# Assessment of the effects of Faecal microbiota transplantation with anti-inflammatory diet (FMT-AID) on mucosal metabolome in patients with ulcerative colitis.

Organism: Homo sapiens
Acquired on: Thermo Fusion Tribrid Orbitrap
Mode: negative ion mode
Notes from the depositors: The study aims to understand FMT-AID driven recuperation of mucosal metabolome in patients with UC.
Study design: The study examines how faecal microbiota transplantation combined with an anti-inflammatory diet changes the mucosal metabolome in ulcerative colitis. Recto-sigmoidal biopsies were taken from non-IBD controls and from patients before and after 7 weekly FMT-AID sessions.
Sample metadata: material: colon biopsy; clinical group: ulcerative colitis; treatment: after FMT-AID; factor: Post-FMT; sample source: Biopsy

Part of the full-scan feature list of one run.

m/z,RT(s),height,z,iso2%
283.9127,35,1.8e4,-,-
143.0350,42,9.4e4,-,-
266.0049,42,7.8e4,-,-
218.0337,42,7.8e4,-,-
387.1172,42,7.6e4,-,-
272.0542,42,6.8e4,-,-
131.0349,42,5.6e4,-,-
163.0183,44,1.0e5,-,-
234.0620,44,9.6e4,-,-
307.0438,44,9.1e4,-,-
275.0541,44,8.2e4,-,-
405.0912,44,6.8e4,-,-
386.1306,44,6.7e4,-,-
413.0737,44,6.6e4,-,-
164.0386,44,6.1e4,-,-
83.0137,44,4.6e4,-,-
258.0386,44,4.1e4,-,-
280.1039,46,1.0e5,-,-
367.0692,46,7.0e4,-,-
293.0281,46,6.7e4,-,-
217.0121,46,6.3e4,-,-
387.0539,46,6.2e4,-,-
231.0276,46,4.9e4,-,-
145.0142,46,3.3e4,-,-
239.0345,46,3.0e4,-,-
226.9965,46,2.5e4,-,-
259.0140,47,1.0e5,-,-
346.0547,47,8.8e4,-,-
179.0197,47,8.7e4,-,-
185.0568,47,7.9e4,-,-
353.0534,47,6.8e4,-,-
263.0174,47,6.6e4,-,-
220.0827,47,6.4e4,-,-
72.9929,47,5.6e4,-,-
303.0489,47,4.9e4,-,-
383.0639,47,4.2e4,-,-
190.0722,47,3.9e4,-,-
290.0995,47,3.9e4,-,-
358.0657,47,3.6e4,-,-
251.0522,47,3.0e4,-,-
330.0597,49,1.0e5,-,-
344.0755,49,9.5e4,-,-
480.1126,49,8.7e4,-,-
207.8368,49,8.7e4,-,-
205.8397,49,8.1e4,-,-
149.0454,49,7.8e4,-,-
387.0813,49,7.0e4,-,-
278.0519,49,6.3e4,-,-
96.9800,49,5.7e4,-,-
360.0703,49,5.4e4,-,-
466.0361,49,4.8e4,-,-
286.0336,49,3.9e4,-,-
279.0657,49,3.4e4,-,-
357.0105,49,2.9e4,-,-
118.9985,49,2.0e4,-,-
184.0016,49,2.0e4,-,-
601.1392,51,9.1e4,-,-
425.0808,51,9.0e4,-,-
202.9962,51,8.4e4,-,-
319.0437,51,8.1e4,-,-
365.0487,51,8.0e4,-,-
414.0210,51,7.7e4,-,-
539.1387,51,7.1e4,-,-
291.0124,51,7.0e4,-,-
371.0468,51,6.5e4,-,-
355.0520,51,5.3e4,-,-
381.0485,51,5.2e4,-,-
389.0575,51,5.1e4,-,-
336.0163,51,5.1e4,-,-
500.1262,51,4.2e4,-,-
126.9801,51,4.2e4,-,-
167.9972,51,4.0e4,-,-
527.1024,51,3.6e4,-,-
439.0496,51,3.5e4,-,-
178.9401,51,3.4e4,-,-
576.0744,51,3.3e4,-,-
418.1125,51,3.0e4,-,-
363.0381,51,3.0e4,-,-
444.0316,51,2.8e4,-,-
169.8336,51,2.5e4,-,-
172.9856,51,1.9e4,-,-
485.0582,51,1.7e4,-,-
245.0070,53,8.2e4,-,-
261.0729,53,7.8e4,-,-
96.9712,53,7.7e4,-,-
259.0308,53,7.6e4,-,-
273.0020,53,7.5e4,-,-
258.9774,53,6.9e4,-,-
259.0291,53,6.8e4,-,-
96.9717,53,6.1e4,-,-
276.9968,53,5.8e4,-,-
258.9867,53,5.7e4,-,-
504.0527,53,5.5e4,-,-
294.9279,53,4.8e4,-,-
391.0330,53,4.8e4,-,-
357.0126,53,4.6e4,-,-
513.0801,53,4.2e4,-,-
257.0071,53,4.1e4,-,-
351.0272,53,4.0e4,-,-
417.0207,53,3.6e4,-,-
290.9452,53,3.1e4,-,-
593.0896,53,2.9e4,-,-
431.0362,53,2.9e4,-,-
428.0364,53,2.9e4,-,-
408.0468,53,2.5e4,-,-
421.0391,53,2.4e4,-,-
116.9207,53,2.1e4,-,-
590.0895,53,2.0e4,-,-
357.0163,53,2.0e4,-,-
127.9988,53,1.8e4,-,-
552.9535,54,9.7e4,-,-
358.9479,54,9.2e4,-,-
574.9355,54,8.6e4,-,-
218.0308,54,7.7e4,-,-
484.9870,54,7.1e4,-,-
140.9862,54,7.1e4,-,-
386.9739,54,6.2e4,-,-
168.9907,54,6.0e4,-,-
464.0037,54,5.7e4,-,-
197.8950,54,5.6e4,-,-
180.8999,54,5.3e4,-,-
132.9234,54,5.1e4,-,-
159.9652,54,4.9e4,-,-
194.9423,54,4.8e4,-,-
194.9413,54,4.4e4,-,-
626.0570,54,3.9e4,-,-
429.0583,54,3.9e4,-,-
561.9809,54,3.9e4,-,-
138.9801,54,3.5e4,-,-
496.0033,54,3.3e4,-,-
158.9253,54,3.3e4,-,-
315.0030,54,2.9e4,-,-
194.9768,54,2.9e4,-,-
499.0713,54,2.8e4,-,-
779.0831,54,2.8e4,-,-
481.0603,54,2.7e4,-,-
194.9006,54,2.5e4,-,-
510.8597,54,2.5e4,-,-
100.0038,54,2.5e4,-,-
372.9945,54,2.3e4,-,-
480.0080,54,2.3e4,-,-
406.0669,54,2.2e4,-,-
647.0407,54,2.1e4,-,-
672.9131,54,2.0e4,-,-
736.9890,54,1.9e4,-,-
255.0461,54,1.8e4,-,-
145.9235,54,1.8e4,-,-
458.0473,54,1.8e4,-,-
329.0047,54,1.7e4,-,-
602.0299,54,1.6e4,-,-
456.9250,54,1.4e4,-,-
252.9886,56,9.4e4,-,-
160.9410,56,7.8e4,-,-
288.9876,56,7.7e4,-,-
369.0434,56,6.7e4,-,-
199.0013,56,6.5e4,-,-
102.0195,56,6.3e4,-,-
241.0121,56,6.0e4,-,-
259.0691,56,5.2e4,-,-
124.9913,56,4.4e4,-,-
196.0286,56,4.3e4,-,-
343.0202,56,4.3e4,-,-
381.8118,56,4.1e4,-,-
266.9677,56,3.6e4,-,-
298.0240,56,3.4e4,-,-
306.9393,56,3.3e4,-,-
715.0067,56,3.2e4,-,-
170.9969,56,3.2e4,-,-
438.9816,56,2.9e4,-,-
314.0189,56,2.8e4,-,-
579.0735,56,2.6e4,-,-
424.9660,56,2.4e4,-,-
220.9528,56,2.4e4,-,-
249.9791,56,2.4e4,-,-
197.9808,56,2.3e4,-,-
236.0236,56,2.1e4,-,-
296.0084,56,1.9e4,-,-
532.0301,56,1.7e4,-,-
308.9786,56,1.6e4,-,-
429.0205,56,1.6e4,-,-
268.9833,56,1.6e4,-,-
383.8090,56,1.5e4,-,-
292.9139,56,1.5e4,-,-
297.0148,58,9.0e4,-,-
489.0419,58,6.2e4,-,-
116.9512,58,4.7e4,-,-
319.8115,58,4.0e4,-,-
369.9770,58,3.3e4,-,-
486.0422,58,3.1e4,-,-
316.0349,58,3.0e4,-,-
639.0116,58,2.9e4,-,-
505.0731,58,2.8e4,-,-
412.0323,58,2.6e4,-,-
138.8899,58,2.5e4,-,-
321.8086,58,2.4e4,-,-
190.9517,58,2.4e4,-,-
151.0063,58,2.2e4,-,-
535.0474,58,1.4e4,-,-
356.9909,60,9.8e4,-,-
252.9733,60,8.3e4,-,-
